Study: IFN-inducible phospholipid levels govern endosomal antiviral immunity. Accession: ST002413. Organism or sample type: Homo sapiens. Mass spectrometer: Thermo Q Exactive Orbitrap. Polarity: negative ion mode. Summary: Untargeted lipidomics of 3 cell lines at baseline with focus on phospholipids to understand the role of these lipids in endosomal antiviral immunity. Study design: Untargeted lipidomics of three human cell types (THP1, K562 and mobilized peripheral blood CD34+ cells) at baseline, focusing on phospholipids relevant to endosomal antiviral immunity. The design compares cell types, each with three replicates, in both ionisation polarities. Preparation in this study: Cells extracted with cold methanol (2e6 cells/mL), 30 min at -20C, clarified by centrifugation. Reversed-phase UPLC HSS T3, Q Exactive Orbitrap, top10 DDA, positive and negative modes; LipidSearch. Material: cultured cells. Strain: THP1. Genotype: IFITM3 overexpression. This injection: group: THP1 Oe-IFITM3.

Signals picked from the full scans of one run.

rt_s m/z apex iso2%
680 237.8719 1.2e4 -
680 314.1693 1.2e4 -
681 895.5753 7.4e4 -
681 811.5310 2.1e4 -
681 353.2172 1.4e4 -
681 183.1026 1.2e4 -
682 899.5682 5.8e4 -
682 161.9132 5.2e4 -
682 762.5106 4.7e4 -
682 822.5352 3.1e4 -
682 830.6331 2.8e4 -
682 408.1920 1.4e4 -
684 823.5383 3.3e4 -
684 379.2817 2.7e4 -
684 393.2973 1.7e4 -
684 855.6030 1.2e4 -
685 616.3222 1.7e4 -
685 948.5348 1.6e4 -
685 1370.9270 1.6e4 -
685 756.5213 1.6e4 -
685 163.8399 1.5e4 -
685 220.8734 1.4e4 -
685 233.1552 1.3e4 -
685 796.5979 1.2e4 -
687 848.5479 4.6e4 -
687 780.5217 4.0e4 -
687 987.4958 3.9e4 -
687 734.4793 3.0e4 -
687 1004.5103 2.3e4 -
687 1037.5609 2.1e4 -
687 397.1493 1.4e4 -
688 807.5916 3.4e4 -
688 323.1695 2.6e4 -
688 787.5353 1.4e4 -
688 151.0508 1.2e4 -
689 507.3802 3.4e4 -
689 772.5169 3.3e4 -
689 714.5114 3.2e4 -
689 382.1321 3.1e4 -
689 178.0984 2.3e4 -
691 363.3284 2.7e4 -
691 756.5883 2.3e4 -
691 1207.7740 1.7e4 -
692 410.1635 6.7e4 -
692 800.5550 3.2e4 -
692 995.5904 2.6e4 -
692 788.5848 2.4e4 -
692 183.1026 1.0e4 -
694 569.3391 7.5e4 -
694 808.5528 1.4e4 -
694 234.8729 1.1e4 -
695 821.5597 8.3e4 -
695 956.5598 7.3e4 -
695 1395.9394 3.3e4 -
695 207.0123 3.0e4 -
695 842.5951 1.6e4 -
695 643.4183 1.5e4 -
695 180.8593 1.5e4 -
695 187.0975 1.3e4 -
696 830.5956 6.0e4 -
696 341.1969 4.6e4 -
696 781.5266 1.8e4 -
696 368.2428 1.7e4 -
696 482.3351 1.5e4 -
698 760.4942 6.0e4 -
698 424.1793 4.7e4 -
698 726.5479 3.3e4 -
698 808.5982 2.6e4 -
698 584.3574 2.1e4 -
698 198.9043 2.0e4 -
698 411.0956 1.8e4 -
698 383.1453 1.6e4 -
698 925.6687 1.5e4 -
699 762.5106 7.3e4 -
699 780.5997 6.2e4 -
699 847.5765 5.7e4 -
699 717.5309 1.2e4 -
701 305.1805 5.8e4 -
701 327.1814 5.6e4 -
701 756.5219 2.6e4 -
701 369.1289 1.9e4 -
701 209.9493 1.8e4 -
701 746.5672 1.7e4 -
701 939.6810 1.7e4 -
702 874.6684 7.6e4 -
702 745.4870 7.3e4 -
702 583.3549 5.7e4 -
702 464.3324 5.7e4 -
702 759.5032 4.3e4 -
702 247.8932 4.2e4 -
702 494.3610 2.7e4 -
702 849.6472 2.3e4 -
702 607.3665 2.1e4 -
702 298.9443 1.9e4 -
702 190.0985 1.8e4 -
702 763.4812 1.7e4 -
702 176.0827 1.6e4 -
702 519.1774 1.4e4 -
703 948.5474 9.0e4 -
703 731.5825 8.0e4 -
703 931.5568 7.4e4 -
703 327.1918 3.1e4 -
703 709.5329 1.9e4 -
703 963.4956 1.9e4 -
703 803.5673 1.8e4 -
703 718.3367 1.8e4 -
703 425.1116 1.6e4 -
703 191.8583 1.4e4 -
703 735.4560 1.3e4 -
705 873.5890 7.7e4 -
705 1421.9562 4.9e4 44
705 218.8768 4.0e4 -
705 705.5558 3.2e4 -
705 806.5381 3.0e4 -
705 778.3946 2.0e4 -
705 886.6214 1.8e4 -
706 216.8807 7.6e4 -
706 692.4691 7.2e4 -
706 244.8979 6.4e4 -
706 786.5100 2.9e4 -
706 337.1859 2.1e4 -
706 197.9066 2.0e4 -
706 384.1782 1.9e4 -
706 631.3503 1.7e4 -
706 797.6550 1.6e4 -
706 174.8286 1.5e4 -
706 236.0969 1.2e4 -
708 798.5335 6.9e4 -
708 765.5310 6.8e4 -
708 313.1658 6.7e4 -
708 1008.7167 4.7e4 47
708 695.5977 1.8e4 -
708 870.5916 1.8e4 -
708 761.3842 1.6e4 -
708 446.3582 1.6e4 -
709 1225.7475 8.8e4 30
709 860.5311 4.3e4 -
709 1288.7393 4.0e4 -
709 762.4772 3.0e4 -
709 856.6934 2.7e4 -
709 831.6001 2.7e4 -
709 1100.7483 2.6e4 -
709 1261.7254 2.2e4 -
709 755.4665 1.6e4 -
709 847.6520 1.4e4 -
710 497.1694 8.9e4 -
710 812.5498 4.5e4 -
710 704.5634 3.1e4 -
710 899.6060 2.4e4 -
710 483.1536 2.2e4 -
710 337.2376 1.8e4 -
712 835.6227 8.0e4 -
712 1261.8198 6.5e4 39
712 772.5895 6.5e4 -
712 798.6043 4.9e4 -
712 325.3125 4.6e4 -
712 507.3756 4.5e4 -
712 842.6754 3.4e4 -
712 570.3412 3.4e4 -
712 417.2123 3.0e4 -
712 821.6430 2.8e4 -
712 809.6047 2.3e4 -
712 194.9887 1.3e4 -
712 920.6059 1.3e4 -
713 733.5538 6.1e4 -
713 199.8500 2.0e4 -
715 722.5003 8.5e4 -
715 1235.8052 7.8e4 31
715 681.5705 4.8e4 -
715 1447.9721 4.1e4 45
715 641.5390 3.9e4 -
715 736.5238 3.8e4 -
715 453.3968 2.4e4 -
715 692.5428 2.0e4 -
715 710.4818 1.9e4 -
715 643.3786 1.4e4 -
715 937.7080 1.2e4 -
717 877.5864 5.8e4 -
717 919.6069 2.2e4 -
717 189.8614 2.0e4 -
717 1196.8308 1.8e4 -
717 811.5305 1.6e4 -
719 759.5695 6.5e4 -
719 762.5370 5.7e4 -
719 860.6424 3.6e4 -
719 794.5364 3.4e4 -
719 1182.8154 1.8e4 -
720 1085.6599 8.2e4 28
720 744.5009 7.2e4 -
720 1058.6457 4.2e4 -
720 903.6007 2.7e4 -
720 758.5372 2.2e4 -
720 519.3923 1.6e4 -
720 739.6607 1.3e4 -
720 769.5620 1.1e4 -
722 509.3540 4.3e4 -
722 481.3326 4.3e4 -
722 906.5526 3.5e4 -
722 765.5080 3.1e4 -
722 892.5350 2.4e4 -
